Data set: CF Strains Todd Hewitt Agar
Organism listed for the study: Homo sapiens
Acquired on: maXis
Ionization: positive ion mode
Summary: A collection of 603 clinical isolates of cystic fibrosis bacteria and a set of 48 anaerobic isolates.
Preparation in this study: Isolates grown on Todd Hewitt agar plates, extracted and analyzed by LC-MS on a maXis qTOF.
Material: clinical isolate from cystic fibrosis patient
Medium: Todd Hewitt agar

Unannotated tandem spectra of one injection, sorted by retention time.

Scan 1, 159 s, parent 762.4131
    762.4084 999
    747.3426 142
    643.8345 176
    618.4108 137
    548.2737 214
    537.2672 146
    459.2002 163
    454.2749 176
    421.2471 133
    421.2094 146
    420.1848 206
    411.1980 133
    389.1661 163
    385.2583 161
    385.2158 201
    374.2220 141
    343.2371 251
    292.1288 654
    276.1243 156
    268.2044 133
    257.1595 516
    244.1274 613
    240.1322 392
    239.1523 324
    239.1135 139
    231.1063 165
    230.1131 186
    217.1171 197
    215.1382 360
    153.0680 127
    149.0586 144
    147.0775 146
    136.0791 219
    130.1065 133
    129.1019 285
    101.0735 298

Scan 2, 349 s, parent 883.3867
    786.1202 42
    784.0537 50
    737.9391 40
    717.3746 53
    716.0175 36
    714.0454 45
    708.5421 49
    691.5692 38
    663.0230 41
    660.2822 49
    579.8785 39
    546.4814 55
    521.2299 38
    492.9322 64
    458.2982 40
    455.1922 49
    454.1911 324
    453.2540 119
    453.1887 999
    453.0363 45
    452.2792 46
    452.2032 54
    428.8646 35
    401.2196 41
    390.9885 46
    390.0889 58
    347.4167 35
    332.9422 44
    309.0897 70
    293.1879 40
    273.9159 50
    231.2518 40
    151.0043 47
    150.0531 36
    118.9705 39
    105.0695 37

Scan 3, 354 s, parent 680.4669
    680.4659 999
    663.1041 268
    643.0480 306
    624.2631 247
    623.0170 279
    572.0679 231
    570.4287 349
    541.2281 279
    539.9571 258
    532.6373 263
    519.8097 333
    513.3036 231
    496.9651 306
    493.0287 252
    438.1977 333
    428.1522 268
    424.4377 258
    406.9696 311
    395.0630 279
    367.2177 344
    350.9528 279
    332.0536 360
    326.9477 247
    304.8784 226
    278.0735 226
    245.1268 274
    244.1256 285
    240.1353 295
    229.1492 226
    198.7617 317
    186.8985 355
    169.0169 311
    151.0090 274
    149.0174 247
    135.0112 392
    121.0851 231

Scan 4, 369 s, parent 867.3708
    832.3113 21
    815.2515 22
    810.1115 20
    806.7992 23
    777.5657 22
    699.7275 24
    694.9871 24
    601.9178 23
    520.8578 24
    487.9662 24
    457.1541 28
    456.1693 83
    455.1700 102
    454.1717 345
    453.1674 999
    452.9602 39
    451.2610 25
    442.4322 22
    438.1980 29
    438.0484 30
    437.1927 91
    413.4766 23
    398.1198 25
    384.3035 26
    377.3787 23
    344.2117 36
    299.2574 20
    65.9979 24

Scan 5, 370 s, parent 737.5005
    737.4974 999
    717.0450 137
    698.6819 232
    680.7074 155
    590.9752 116
    581.8672 165
    580.8511 134
    580.0656 119
    566.3680 155
    532.0742 134
    525.9154 126
    519.9467 129
    512.1972 147
    493.2283 137
    489.1046 124
    459.2310 129
    454.1586 126
    439.2061 139
    437.1898 483
    369.2440 124
    353.0831 178
    346.9095 157
    325.1512 119
    324.2436 129
    323.0777 114
    319.3190 152
    313.9458 160
    310.2373 157
    254.9944 163
    251.1174 132
    243.1331 114
    197.1873 129
    169.1310 137
    148.1139 150
    117.0895 150
    110.0754 119

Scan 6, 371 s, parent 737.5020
    737.5012 999
    708.4844 72
    653.2877 83
    642.8728 73
    574.0772 85
    565.5361 80
    560.8228 63
    547.2906 76
    523.4883 91
    500.0330 65
    455.9142 109
    453.1678 81
    451.1852 76
    450.3791 64
    441.1581 100
    438.1942 132
    437.2602 92
    437.1947 218
    415.8814 72
    394.2029 77
    343.2058 72
    333.0766 68
    332.1593 68
    325.0997 63
    318.9000 83
    276.9580 95
    261.1322 65
    258.1436 65
    231.0887 80
    215.9950 87
    181.0693 65
    171.1015 75
    167.1076 72
    162.1568 76
    149.0079 63
    129.1042 92

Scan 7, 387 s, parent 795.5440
    795.5414 999
    786.5273 80
    721.1441 89
    701.0061 94
    692.8350 120
    647.0173 94
    640.5460 92
    633.2864 76
    628.9815 76
    593.8055 111
    573.9722 83
    565.8145 85
    562.8440 90
    535.2794 97
    528.5170 78
    519.7606 99
    509.2068 92
    505.0775 96
    504.2022 75
    467.1371 82
    404.8315 85
    396.1905 73
    396.1430 87
    333.1672 75
    317.1875 101
    301.1588 80
    296.1671 87
    235.0461 106
    231.1339 120
    219.1117 92
    200.1067 120
    181.0960 90
    177.1133 96
    173.1279 90
    120.0768 87
    90.8798 101

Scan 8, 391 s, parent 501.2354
    428.2676 95
    413.2662 103
    410.1939 136
    409.1880 251
    392.1055 121
    353.1609 451
    337.0863 96
    336.2146 102
    336.1581 284
    335.2311 102
    335.1528 999
    332.0720 96
    318.1499 160
    317.1461 346
    316.9607 88
    295.1755 126
    253.1563 86
    242.0832 93
    228.1995 81
    222.9715 98
    217.9332 83
    207.9089 96
    205.1320 107
    201.0554 102
    184.1314 105
    182.0870 110
    180.1741 110
    167.0817 95
    167.0175 117
    162.0428 112
    135.0021 100
    134.0153 124
    131.0039 95
    127.0725 122
    110.0941 100
    101.0216 107

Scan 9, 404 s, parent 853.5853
    853.5815 999
    851.5482 111
    849.6371 160
    796.3704 104
    764.3135 113
    749.2256 115
    745.0308 129
    734.1426 140
    701.0063 89
    669.1904 97
    622.9982 106
    612.8876 113
    610.3655 102
    596.0700 97
    581.3983 100
    573.0869 93
    571.7170 115
    552.4976 97
    520.2322 171
    516.2046 113
    476.2123 115
    474.1929 126
    367.2717 115
    365.1261 160
    301.1140 95
    279.1889 89
    249.8055 148
    218.1418 97
    215.0756 115
    199.1799 131
    188.9426 117
    175.1268 133
    167.0177 104
    131.0086 120
    130.0478 140
    117.0932 184

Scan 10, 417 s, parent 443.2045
    443.2063 999
    427.3182 110
    427.0224 93
    416.1814 78
    399.2257 90
    393.1457 168
    363.2390 96
    360.8350 75
    354.0886 125
    354.0474 87
    351.0464 136
    339.2654 93
    332.9532 122
    322.1493 151
    320.2183 122
    319.0313 131
    309.0269 186
    307.1566 90
    287.8885 206
    272.0275 67
    248.9955 154
    246.1366 110
    213.1470 134
    201.1261 189
    187.1054 139
    186.0898 128
    176.9732 157
    154.0216 189
    149.0176 148
    145.0452 154
    133.0873 197
    133.0667 107
    130.9949 174
    126.9426 165
    121.0984 189
    119.0898 168

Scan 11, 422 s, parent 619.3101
    619.3105 999
    599.7159 77
    597.3134 80
    546.1891 102
    525.2501 72
    517.0135 77
    509.4341 127
    500.3531 69
    499.3569 69
    496.5319 77
    495.0225 86
    493.6921 75
    487.1327 78
    478.9799 69
    466.7122 119
    454.9640 73
    434.0430 100
    429.1490 86
    393.9464 92
    377.3095 92
    354.9159 91
    353.1579 70
    326.2514 72
    317.1346 88
    301.1693 84
    283.1022 73
    272.1916 80
    265.1599 72
    258.9236 92
    195.1354 94
    195.0632 69
    137.0682 86
    130.0569 116
    115.1146 105
    115.0826 84
    100.9458 77

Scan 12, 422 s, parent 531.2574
    531.2570 999
    494.8279 63
    487.2292 81
    455.1887 84
    451.3030 61
    438.8896 57
    437.1947 61
    417.2001 64
    411.3857 60
    411.3057 64
    393.1656 60
    375.2322 59
    372.1606 59
    364.0316 72
    363.2446 55
    357.2341 82
    351.0578 72
    339.1484 68
    329.2348 65
    262.8376 71
    249.0269 60
    228.7948 55
    228.7647 72
    226.8803 64
    211.0251 65
    203.9382 76
    195.1132 67
    195.0077 57
    182.0497 64
    177.1081 64
    155.1066 77
    148.0655 81
    141.0155 63
    133.0874 76
    117.0873 73
    89.0603 90

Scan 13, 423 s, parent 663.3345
    663.3349 999
    661.4479 168
    657.5777 64
    614.8871 87
    613.1384 59
    607.4858 65
    597.2352 51
    584.3920 49
    569.2573 57
    562.4007 62
    531.2534 74
    508.9941 49
    504.7558 51
    487.2552 59
    426.9935 67
    407.2027 84
    381.8873 52
    376.1401 53
    376.0515 52
    373.2772 52
    321.1723 50
    295.9891 50
    283.9656 61
    262.0033 62
    248.8668 57
    244.1414 62
    238.0852 70
    226.1083 53
    175.0399 48
    174.1285 53
    173.0625 48
    156.1481 70
    140.0821 56
    133.0843 56
    131.0040 58
    126.0550 52

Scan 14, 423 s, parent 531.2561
    531.2563 999
    527.0920 106
    481.2838 106
    481.2140 174
    459.2137 115
    459.1668 96
    452.3030 101
    451.2927 200
    437.2666 94
    437.1977 228
    417.3988 108
    412.3133 99
    411.3084 259
    410.1042 101
    395.7158 120
    375.1730 115
    365.1374 108
    336.9916 148
    326.8798 155
    320.0937 120
    320.0581 92
    301.9355 113
    290.0918 89
    284.9883 113
    253.0995 190
    228.9961 101
    226.9910 106
    179.1137 136
    177.1080 120
    164.9788 106
    142.9412 134
    134.9895 129
    124.9881 181
    121.0634 174
    89.0583 118
    79.0531 118

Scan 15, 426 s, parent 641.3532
    593.2763 91
    562.5385 100
    562.3964 449
    561.3984 999
    556.1797 71
    549.9666 91
    547.6567 71
    546.2433 106
    523.8419 72
    504.2993 80
    504.1565 74
    497.2040 89
    493.0416 72
    481.2087 78
    469.2998 82
    443.2094 74
    430.8380 76
    421.2203 74
    415.0619 98
    383.0606 117
    369.9769 80
    369.3109 132
    352.2870 104
    341.0979 102
    339.1694 93
    334.2813 113
    333.2826 82
    316.8683 110
    244.1348 78
    242.2901 104
    241.0910 82
    238.2197 82
    202.9793 113
    177.1077 76
    121.1047 123
    63.9676 124

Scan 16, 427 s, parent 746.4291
    743.9825 122
    686.4024 114
    679.6847 83
    650.4507 205
    649.4496 999
    647.9825 94
    635.9446 87
    605.5609 108
    603.5422 102
    597.2149 79
    595.9670 75
    595.1347 75
    592.0667 79
    581.0320 114
    565.3408 87
    519.3610 114
    433.0279 112
    391.2003 106
    359.9928 87
    357.1689 79
    356.2571 98
    355.0799 83
    344.2076 75
    343.2419 108
    325.2640 120
    314.2306 98
    311.1723 140
    311.1232 110
    310.9934 77
    291.2166 132
    261.1573 79
    249.1770 81
    195.0100 155
    129.1085 128
    120.9823 77
    111.1184 98

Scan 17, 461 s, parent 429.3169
    429.3146 999
    427.2839 85
    427.2099 125
    426.2737 46
    418.0841 107
    403.2119 79
    399.1863 68
    356.1215 71
    348.2944 63
    339.2094 73
    338.9787 48
    330.9600 69
    325.3259 68
    324.3220 46
    316.9175 82
    299.2531 122
    285.1048 57
    277.1456 73
    259.0249 75
    242.8533 73
    235.0575 75
    202.1387 51
    197.0750 97
    195.0041 47
    188.9638 85
    177.0916 91
    176.0614 97
    166.8707 47
    130.9967 85
    124.1203 78
    104.0549 91
    103.1192 85
    91.0767 68
    84.0465 94
    81.0681 82
    80.9446 75

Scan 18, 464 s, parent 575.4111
    575.4102 999
    573.3693 134
    572.4297 90
    543.1218 123
    527.3564 72
    522.4286 121
    515.2696 127
    485.3304 93
    461.2691 65
    446.1991 76
    437.2165 100
    430.9748 139
    423.2511 83
    418.0852 88
    409.9470 70
    403.2568 107
    393.1809 130
    384.9818 104
    357.1323 93
    348.2054 102
    344.9090 95
    339.2615 118
    321.2505 79
    314.9678 121
    299.2092 167
    298.9685 116
    289.2052 63
    278.9794 107
    252.8433 67
    229.1645 123
    226.0813 70
    195.0741 165
    175.0346 104
    164.9276 139
    143.1218 83

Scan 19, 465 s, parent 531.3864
    531.3826 999
    529.5688 57
    515.1979 63
    504.1220 60
    494.1294 76
    491.2524 57
    472.2426 71
    471.2927 105
    471.2499 65
    445.1504 84
    410.1205 59
    383.2678 54
    380.9945 68
    378.1363 59
    349.9969 73
    329.8988 107
    304.9761 70
    302.0186 54
    297.2355 99
    280.0865 56
    277.1400 93
    277.0672 71
    276.0324 77
    267.9966 121
    255.0706 77
    242.9379 81
    239.1421 51
    228.9722 68
    225.1141 67
    222.9925 62
    221.1351 70
    218.0097 82
    204.1001 98
    194.1148 63
    176.0647 82
    142.9413 94

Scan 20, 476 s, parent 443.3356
    443.3363 999
    360.8307 110
    340.3056 88
    325.3286 86
    308.2826 69
    299.1540 78
    296.2419 79
    296.1941 53
    293.1501 98
    288.9989 55
    254.8988 53
    246.9541 86
    222.2476 76
    199.0421 88
    167.0457 97
    131.0061 57
    124.9080 98
    102.0893 122
    97.0630 109

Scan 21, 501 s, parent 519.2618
    519.2606 999
    501.2871 97
    405.3316 85
    374.2726 78
    373.2388 95
    364.1744 150
    363.1876 104
    353.0307 97
    351.2289 69
    349.3798 83
    327.1531 78
    313.2170 116
    309.1702 133
    308.1105 152
    307.1113 95
    253.7261 138
    251.0579 147
    244.8409 69
    212.0919 130
    202.1112 133
    185.8891 78
    164.9304 97
    162.0631 107
    136.1201 145
    134.9999 104
    98.1137 102
    95.9733 78

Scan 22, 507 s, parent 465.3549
    465.3540 999
    451.0795 69
    448.6804 44
    419.0861 57
    417.2649 66
    407.2430 44
    403.3370 73
    394.1751 52
    369.3814 46
    368.3506 52
    365.9356 52
    354.2719 76
    353.2346 100
    339.2837 85
    338.9469 53
    337.8608 52
    329.3213 54
    322.9026 80
    311.2906 90
    299.2575 56
    296.1363 44
    263.2308 70
    252.9099 69
    252.8814 63
    242.1236 59
    227.1438 59
    225.0395 82
    206.1414 67
    200.8583 93
    186.8960 49
    184.9525 49
    175.0584 60
    167.0536 79
    164.9278 60
    126.9852 60
    125.0904 87

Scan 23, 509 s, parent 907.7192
    905.4836 76
    904.7241 58
    864.4800 60
    858.2081 61
    713.7952 66
    641.4915 75
    638.2380 67
    619.4894 65
    603.0884 56
    520.2769 80
    467.4375 69
    467.3449 104
    466.4356 60
    466.3568 576
    465.4377 74
    465.3533 999
    465.2567 56
    464.3009 58
    437.2995 56
    388.4099 63
    378.3252 76
    377.4518 66
    353.2694 67
    337.9591 70
    325.2821 66
    319.2084 57
    283.2255 63
    274.9794 60
    265.2663 69
    242.2769 69
    237.2239 94
    201.0300 55
    176.0618 80
    175.1319 71
    151.0042 65
    149.0150 62

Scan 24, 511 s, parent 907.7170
    904.4489 107
    781.4333 111
    751.5823 130
    708.4620 100
    641.4933 111
    619.5387 148
    618.9372 123
    599.2312 151
    582.2355 111
    576.5939 116
    563.4802 118
    531.7706 151
    521.7287 104
    505.2511 118
    495.2604 102
    468.0177 121
    466.3650 343
    465.3576 999
    463.3461 114
    380.0554 100
    377.2239 121
    366.1709 137
    348.0095 130
    325.2659 104
    313.0302 121
    303.0138 102
    298.0169 102
    284.2568 144
    274.9662 153
    248.1614 137
    247.0634 97
    225.2211 134
    169.9072 123
    145.0737 160
    118.0873 144
    86.0929 158

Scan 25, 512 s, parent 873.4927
    871.3859 86
    840.4581 79
    804.1140 71
    792.4930 89
    743.2845 87
    734.4583 89
    686.9819 74
    682.3524 86
    680.4324 74
    641.4873 70
    619.5149 70
    615.0007 102
    537.4388 79
    535.3256 71
    521.0532 81
    503.6980 74
    465.3496 74
    465.2487 71
    447.2595 110
    408.9900 78
    397.9851 96
    392.2203 92
    344.1676 81
    325.2762 130
    323.1003 144
    313.2522 76
    312.2599 230
    311.2561 999
    298.2405 117
    297.2412 128
    276.2273 86
    245.1210 78
    201.2247 81
    177.1134 105
    167.2078 108
    109.0994 86

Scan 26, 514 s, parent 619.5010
    619.5043 999
    617.5966 108
    617.3608 108
    616.6040 99
    603.4916 145
    601.5963 97
    539.9811 134
    506.4993 150
    505.4223 106
    488.8583 117
    483.0081 99
    481.2273 115
    436.8719 99
    391.2206 131
    369.3127 122
    367.2983 212
    367.0774 106
    364.2702 127
    355.0019 113
    351.3072 205
    349.2795 120
    345.2379 94
    343.2978 101
    335.9306 117
    326.2620 150
    324.2477 113
    267.1576 101
    259.1954 189
    247.2076 163
    191.0580 117
    139.0770 177
    138.0707 134
    137.0690 764
    124.0830 120
    116.0913 99
    115.0868 129

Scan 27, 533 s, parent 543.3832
    543.3848 999
    541.5613 86
    541.4829 120
    528.4662 95
    496.3495 88
    449.1980 81
    429.1114 124
    428.8479 88
    400.2365 97
    399.2309 86
    371.1483 90
    370.2718 88
    359.1984 117
    341.1938 101
    311.2952 110
    302.7891 144
    287.1635 104
    287.1399 108
    284.2838 97
    283.2578 133
    275.2697 86
    260.0664 77
    257.2625 90
    256.2691 99
    242.8384 106
    231.1065 81
    227.1406 180
    215.0666 95
    210.0440 104
    207.0555 129
    197.0894 95
    184.8875 99
    159.1231 153
    121.1071 144
    121.0633 79
    107.0842 92

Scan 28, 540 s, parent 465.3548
    465.3538 999
    463.4621 114
    463.2740 94
    462.3842 146
    457.7196 97
    433.2932 114
    425.3232 94
    399.1834 83
    387.2279 114
    365.2741 128
    362.1690 177
    359.2694 117
    345.4077 106
    341.1830 148
    329.9094 114
    317.2051 91
    315.1902 117
    312.7105 94
    305.9243 88
    296.1875 111
    283.2491 126
    277.1397 134
    258.1051 117
    246.9543 103
    237.1016 131
    204.7878 166
    198.9161 97
    184.9795 117
    184.8930 143
    164.9175 134
    119.0854 163
    111.0410 86
    91.0201 174

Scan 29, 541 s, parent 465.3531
    465.3538 999
    463.2991 43
    461.2390 65
    460.2661 45
    451.3028 51
    449.2737 55
    431.3420 45
    413.7552 55
    368.3501 50
    354.2332 75
    353.2581 51
    353.2255 187
    352.1978 51
    335.0126 53
    328.3871 87
    318.9989 83
    313.0126 59
    312.3202 43
    305.8442 65
    297.2522 55
    278.1465 51
    254.8956 51
    252.1356 67
    250.1383 47
    242.8479 86
    236.1320 68
    225.1555 63
    205.0494 107
    195.1434 75
    184.8847 55
    166.9866 70
    158.7997 59
    133.0826 63
    132.0617 59
    121.0983 49
    109.0993 75

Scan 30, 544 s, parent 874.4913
    867.9913 69
    859.5722 66
    619.4924 63
    618.1054 62
    601.4839 72
    597.5996 56
    575.5115 81
    550.4527 74
    511.4145 84
    484.7353 81
    463.2953 58
    448.2719 56
    377.2128 67
    356.2464 60
    327.1386 56
    326.2751 94
    325.2714 123
    323.0920 87
    313.2671 119
    312.2575 189
    311.3348 107
    311.2559 999
    309.0128 80
    297.2420 174
    290.0342 66
    282.8178 63
    237.2180 81
    233.1724 63
    229.0442 74
    225.1259 77
    213.1180 77
    209.1089 60
    195.0103 107
    169.0508 70
    161.1306 105
    49.9581 88

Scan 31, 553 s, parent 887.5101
    885.7223 104
    720.4775 94
    686.1489 90
    681.6779 119
    619.2728 90
    613.9268 86
    610.8326 96
    597.5272 82
    574.9494 98
    566.5007 102
    531.8772 109
    448.2723 79
    400.2888 96
    381.2974 88
    377.2054 84
    337.1087 86
    329.3900 100
    326.2792 238
    325.3113 102
    325.2751 999
    313.2665 100
    312.2601 102
    311.2594 487
    310.2094 81
    301.1280 86
    284.8643 88
    273.2191 96
    261.0616 96
    251.2372 81
    234.9792 90
    228.0197 100
    183.0623 121
    155.1042 96
    151.1438 117
    109.0995 117
    77.8926 100

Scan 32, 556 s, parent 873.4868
    869.5633 83
    772.7614 84
    749.4755 99
    714.3960 87
    617.4086 86
    547.4902 89
    535.2471 71
    477.2321 73
    464.3912 87
    447.2425 92
    440.8112 81
    427.7496 71
    417.2607 74
    396.3447 76
    386.7586 73
    369.7826 73
    356.8056 71
    326.0626 74
    325.2701 266
    323.0962 91
    314.2641 89
    313.2613 84
    312.2636 203
    311.2960 111
    311.2570 999
    311.0569 97
    310.6644 97
    297.2409 129
    291.0066 130
    283.0250 73
    280.2726 69
    264.9170 74
    213.1121 92
    149.1316 74
    109.0973 79
    93.0723 96

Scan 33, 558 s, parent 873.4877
    870.4459 82
    868.9276 86
    856.9853 86
    818.3129 113
    796.9695 101
    744.4057 77
    603.5375 84
    548.4669 94
    517.1798 84
    490.8859 106
    483.2652 94
    448.2587 87
    439.0346 84
    431.1685 77
    326.2711 79
    325.2712 261
    323.0854 136
    314.1073 94
    313.2688 136
    312.2920 130
    311.2575 999
    301.2101 77
    297.2430 240
    284.8436 76
    256.7493 94
    253.7986 79
    239.2305 99
    216.9364 94
    211.0420 99
    192.0042 92
    166.0835 87
    147.0558 91
    145.0905 98
    137.1051 92
    133.0825 103
    91.0523 84

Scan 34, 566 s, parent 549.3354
    549.3385 714
    547.4864 375
    547.3875 384
    546.4066 598
    491.3451 392
    458.9279 446
    440.2258 526
    439.2180 419
    437.2152 999
    435.0824 446
    426.7426 508
    380.2299 392
    379.2094 633
    376.1822 571
    347.8056 392
    341.2965 375
    340.3167 482
    325.0813 384
    324.1608 535
    322.2773 437
    288.7793 384
    267.0760 508
    223.0872 473
    207.0573 410
    203.0928 553
    186.0857 571
    185.0992 633
    185.0783 518
    181.0690 419
    177.1237 437
    167.0676 455
    163.1352 482
    161.0598 446
    153.0902 401
    115.0866 473
    95.0658 490

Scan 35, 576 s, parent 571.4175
    571.4152 999
    569.3856 90
    568.3799 50
    556.5328 57
    553.4419 52
    540.3091 79
    535.2060 57
    531.6477 72
    531.4827 48
    527.4163 79
    527.3113 54
    507.4169 80
    488.6694 75
    473.2021 64
    447.7293 59
    441.2123 90
    399.1956 48
    359.2056 56
    338.9689 50
    326.1543 57
    311.3061 80
    299.1544 57
    287.1402 72
    284.8139 72
    284.2943 72
    256.1067 57
    251.1489 53
    245.0027 56
    235.1315 57
    231.1159 71
    225.1111 60
    222.9806 53
    191.1790 61
    184.8931 76
    166.0838 90
    109.0226 56

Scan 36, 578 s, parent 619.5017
    619.5026 999
    617.4822 89
    616.4417 94
    602.4908 168
    587.4723 107
    572.4878 82
    537.3425 93
    515.3111 82
    506.4194 210
    505.4240 87
    439.3356 110
    418.9969 96
    413.3114 94
    401.2242 91
    373.3122 82
    369.3054 93
    364.2609 94
    363.2690 259
    346.2342 84
    316.1160 100
    301.2626 79
    301.1143 89
    281.2657 105
    253.1093 93
    233.2273 96
    200.1013 93
    184.8851 86
    177.1215 108
    157.0787 98
    153.1225 110
    139.0716 91
    138.0761 105
    137.0915 130
    137.0689 315
    116.0655 103
    115.0883 168

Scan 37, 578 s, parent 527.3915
    527.3921 999
    525.3734 38
    525.2972 98
    524.9224 74
    524.3259 80
    523.3250 52
    522.6067 41
    521.4122 46
    490.4247 59
    467.2150 52
    456.4155 52
    455.1847 56
    413.3437 47
    408.4196 63
    404.2321 39
    399.1721 55
    397.0619 95
    384.3820 52
    315.9852 83
    315.1130 56
    313.3018 70
    311.2888 81
    308.1960 43
    291.2614 43
    253.1536 63
    252.8848 51
    245.8968 62
    223.1203 75
    193.1329 59
    190.8989 64
    184.8853 96
    155.0820 70
    138.0545 66
    126.0529 75
    87.0438 93

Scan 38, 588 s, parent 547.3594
    545.3948 64
    545.3549 89
    545.3378 52
    543.8128 54
    534.9485 62
    528.4760 67
    515.2972 73
    507.3900 78
    505.2921 76
    432.2886 48
    415.2695 79
    414.3261 91
    414.2649 289
    414.0025 40
    413.2654 602
    402.2877 62
    322.1279 102
    303.0039 95
    302.9728 70
    301.7526 49
    301.1391 68
    298.3470 78
    285.2469 62
    243.7565 83
    242.2876 64
    241.8917 84
    235.2473 91
    223.0756 56
    217.9686 81
    216.9221 41
    171.0131 43
    158.0911 84
    157.0827 999
    136.1480 81
    131.0404 102
    120.0877 54

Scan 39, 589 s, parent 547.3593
    547.3575 116
    545.4224 142
    545.3628 114
    540.6931 87
    532.3679 55
    507.3365 107
    432.2392 87
    431.3015 55
    415.2891 122
    414.3223 101
    414.2701 223
    413.2649 457
    409.0424 90
    392.8937 94
    364.0863 66
    312.9995 98
    303.1875 98
    302.1500 118
    301.1436 87
    301.1073 87
    283.1959 131
    267.1285 98
    219.2178 114
    190.9510 72
    189.0147 166
    176.0632 46
    171.0028 370
    166.0890 164
    159.0882 107
    158.0894 94
    157.0853 999
    144.1011 111
    135.0878 116
    99.0652 105

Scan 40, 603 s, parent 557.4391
    557.4361 999
    555.4914 132
    555.3462 101
    555.0511 117
    554.8656 150
    554.3862 97
    552.5109 101
    537.3782 92
    530.8406 117
    521.8423 112
    515.3416 81
    510.2682 81
    501.5002 86
    481.2572 95
    442.8793 92
    442.3356 86
    403.4323 134
    386.9695 81
    371.8188 92
    333.1886 99
    315.7726 88
    306.1711 145
    301.2137 110
    284.8117 112
    266.1574 77
    219.0988 95
    214.1172 84
    193.0855 90
    177.0735 163
    162.9042 88
    162.0528 101
    133.0803 90
    122.0759 84
    115.0739 110
    88.0425 139
    87.0474 161
